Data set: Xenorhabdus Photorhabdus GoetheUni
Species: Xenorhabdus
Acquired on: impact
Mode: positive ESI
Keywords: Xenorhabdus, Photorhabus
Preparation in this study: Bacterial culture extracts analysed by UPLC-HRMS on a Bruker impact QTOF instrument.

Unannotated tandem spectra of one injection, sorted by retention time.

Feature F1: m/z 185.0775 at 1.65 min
peak_mz        Abundance (%)
95.085         8
97.967         19
100.929        13
113.962        9
115.053        49
116.058        7
117.057        17
118.064        100
118.941        12
119.068        11
142.064        13
143.071        40
144.078        24
146.058        21

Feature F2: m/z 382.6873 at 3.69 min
peak_mz        Abundance (%)
102.053        21
129.100        22
147.111        15
167.082        41
185.093        17
195.076        22
196.060        34
217.134        24
217.156        15
244.166        100
245.169        13
259.076        34
341.680        26
342.183        17

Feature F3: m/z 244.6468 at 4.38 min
peak_mz        Abundance (%)
98.058         16
103.052        14
105.069        5
120.079        85
121.082        8
125.070        5
126.077        5
131.048        5
148.074        7
153.065        14
154.073        100
155.075        12
172.112        17
217.134        11

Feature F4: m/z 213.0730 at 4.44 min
peak_mz        Abundance (%)
95.084         17
98.060         17
103.053        6
105.068        9
109.098        7
110.058        19
118.063        37
130.064        100
131.066        6
135.116        6
156.067        6
157.076        56
158.059        14
211.145        8

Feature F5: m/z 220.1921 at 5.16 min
peak_mz        Abundance (%)
95.084         13
97.099         5
109.099        7
123.054        5
151.086        9
154.157        5
165.102        100
166.105        9
193.097        14
210.123        11
211.107        4

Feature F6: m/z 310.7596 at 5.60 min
peak_mz        Abundance (%)
95.084         100
97.098         25
107.047        41
109.099        41
110.070        28
120.079        49
127.084        26
128.106        37
135.115        28
148.075        32
149.106        31
151.085        81
209.070        50
217.134        29

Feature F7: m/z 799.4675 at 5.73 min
peak_mz        Abundance (%)
195.114        19
197.127        29
217.132        18
229.152        29
243.138        17
244.128        80
247.144        17
326.205        25
343.195        20
440.248        34
601.335        30
602.320        100
603.324        28
799.467        22

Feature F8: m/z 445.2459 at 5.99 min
peak_mz        Abundance (%)
136.074        98
155.080        20
217.133        27
229.154        96
230.158        11
235.144        100
236.147        14
245.128        35
263.139        48
286.176        26
314.179        12
383.228        87
384.231        17
399.202        43

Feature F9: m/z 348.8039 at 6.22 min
peak_mz        Abundance (%)
95.084         17
124.074        28
139.085        23
165.101        15
179.117        13
181.097        12
183.112        61
205.097        21
207.112        11
225.123        100
226.126        11
317.268        17
329.268        11
339.283        22

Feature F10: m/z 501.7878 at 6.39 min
peak_mz        Abundance (%)
116.069        100
170.080        28
215.143        26
229.155        78
230.111        39
244.131        37
261.158        31
263.140        25
293.275        27
308.789        52
309.296        35
345.170        27
498.210        36
501.781        26

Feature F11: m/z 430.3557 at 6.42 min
peak_mz        Abundance (%)
200.110        13
236.253        8
244.136        12
291.764        9
300.277        29
300.779        10
308.790        100
309.292        40
309.792        8
412.342        5
430.355        10

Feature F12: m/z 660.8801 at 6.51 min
peak_mz        Abundance (%)
199.108        9
227.103        15
229.120        9
229.154        11
244.127        15
296.196        13
341.179        9
344.182        100
345.183        13
395.267        9
473.270        10
583.327        11
607.391        9
660.876        11

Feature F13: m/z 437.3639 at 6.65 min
peak_mz        Abundance (%)
214.126        11
227.739        5
236.253        5
258.152        9
291.764        12
300.277        27
300.779        8
308.790        100
309.292        35
309.793        6
419.353        6
437.363        9

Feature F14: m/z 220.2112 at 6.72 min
peak_mz        Abundance (%)
95.084         100
109.099        60
110.057        31
126.127        44
151.087        30
165.051        35
170.155        41
178.132        71
179.059        26
192.093        41
202.126        25
204.095        54
205.094        32
217.106        74

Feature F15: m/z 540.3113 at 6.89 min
peak_mz        Abundance (%)
132.101        68
136.074        28
169.134        28
295.190        43
342.181        26
352.703        31
376.222        22
395.264        24
409.209        35
473.275        100
474.279        26
480.280        18
508.277        74
509.280        21

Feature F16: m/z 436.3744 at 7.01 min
peak_mz        Abundance (%)
214.125        14
227.740        6
236.254        8
258.152        13
290.775        12
291.276        4
299.287        28
299.790        9
307.800        100
308.302        38
308.804        8
418.362        10
418.864        4
436.373        12

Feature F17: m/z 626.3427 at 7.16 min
peak_mz        Abundance (%)
101.068        9
199.108        8
227.102        26
229.119        7
230.113        9
247.129        9
298.190        12
326.185        16
344.180        100
345.183        19
360.194        12
390.727        9
583.323        8
626.340        9

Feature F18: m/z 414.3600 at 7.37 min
peak_mz        Abundance (%)
95.084         100
109.099        55
120.080        62
144.138        93
146.058        43
149.021        90
151.085        57
159.116        30
181.099        31
188.071        67
199.124        85
283.145        46
298.189        48
414.358        38

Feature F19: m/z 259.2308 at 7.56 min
peak_mz        Abundance (%)
95.084         35
97.099         20
109.100        15
113.059        13
123.116        16
136.074        19
144.137        76
151.085        100
165.103        15
179.081        26
196.108        17
247.220        12
256.264        13
257.246        27

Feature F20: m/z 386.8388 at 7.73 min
peak_mz        Abundance (%)
95.084         28
123.089        13
123.115        17
144.137        25
151.085        100
152.089        12
157.081        12
158.153        32
179.042        12
179.080        24
184.169        23
362.310        14
383.274        26
384.360        19

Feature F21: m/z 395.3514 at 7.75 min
peak_mz        Abundance (%)
151.085        21
158.154        11
179.081        12
307.772        12
308.267        15
316.777        71
317.279        32
377.833        10
378.327        10
379.337        15
386.345        20
386.840        20
387.340        9
395.350        100

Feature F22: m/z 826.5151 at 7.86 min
peak_mz        Abundance (%)
136.074        9
159.089        9
177.110        9
211.140        13
229.156        38
240.174        8
244.131        20
287.143        9
297.229        21
360.189        9
361.189        10
369.162        9
824.437        9
826.517        100

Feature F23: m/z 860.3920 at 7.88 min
peak_mz        Abundance (%)
120.079        42
136.074        10
225.123        9
370.269        8
372.191        41
373.194        16
471.260        19
472.264        19
511.250        15
674.311        25
675.319        8
766.320        15
778.408        22
860.394        100

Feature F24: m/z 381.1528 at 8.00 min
peak_mz        Abundance (%)
109.099        3
120.079        3
151.085        2
158.156        1
195.062        11
196.066        1
209.078        14
210.083        1
242.186        2
281.099        12
282.102        2
295.114        25
296.120        2
381.151        100

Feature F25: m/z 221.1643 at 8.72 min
peak_mz        Abundance (%)
105.042        10
115.053        37
165.070        30
178.077        12
178.134        9
189.071        42
190.077        33
191.086        100
192.090        23
202.076        25
203.086        28
204.093        40
205.097        15
219.080        29

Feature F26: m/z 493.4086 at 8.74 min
peak_mz        Abundance (%)
200.110        5
244.137        5
299.305        10
299.808        6
363.329        10
363.832        5
371.842        100
372.344        41
372.844        12
475.397        9
475.897        5
493.407        8

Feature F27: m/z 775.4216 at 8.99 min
peak_mz        Abundance (%)
129.102        5
133.085        6
147.111        8
217.133        10
226.155        6
244.165        100
245.129        8
245.168        13
288.144        20
391.234        8
488.286        78
489.289        23
775.425        22

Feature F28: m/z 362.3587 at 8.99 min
peak_mz        Abundance (%)
95.084         18
109.100        21
127.113        14
144.136        51
273.276        22
281.785        29
290.300        27
299.306        15
336.326        21
344.836        22
345.341        16
353.353        100
353.852        40
362.358        82

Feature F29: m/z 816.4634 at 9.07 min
peak_mz        Abundance (%)
117.089        5
133.083        8
146.091        6
168.102        7
191.127        7
197.124        5
221.138        6
244.128        16
553.329        6
554.336        5
585.304        8
771.449        5
782.490        5
816.467        100

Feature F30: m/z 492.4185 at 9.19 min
peak_mz        Abundance (%)
200.111        5
244.135        7
299.305        16
299.807        6
362.341        12
362.838        4
370.853        100
371.354        38
371.855        12
474.407        15
474.910        8
492.416        8
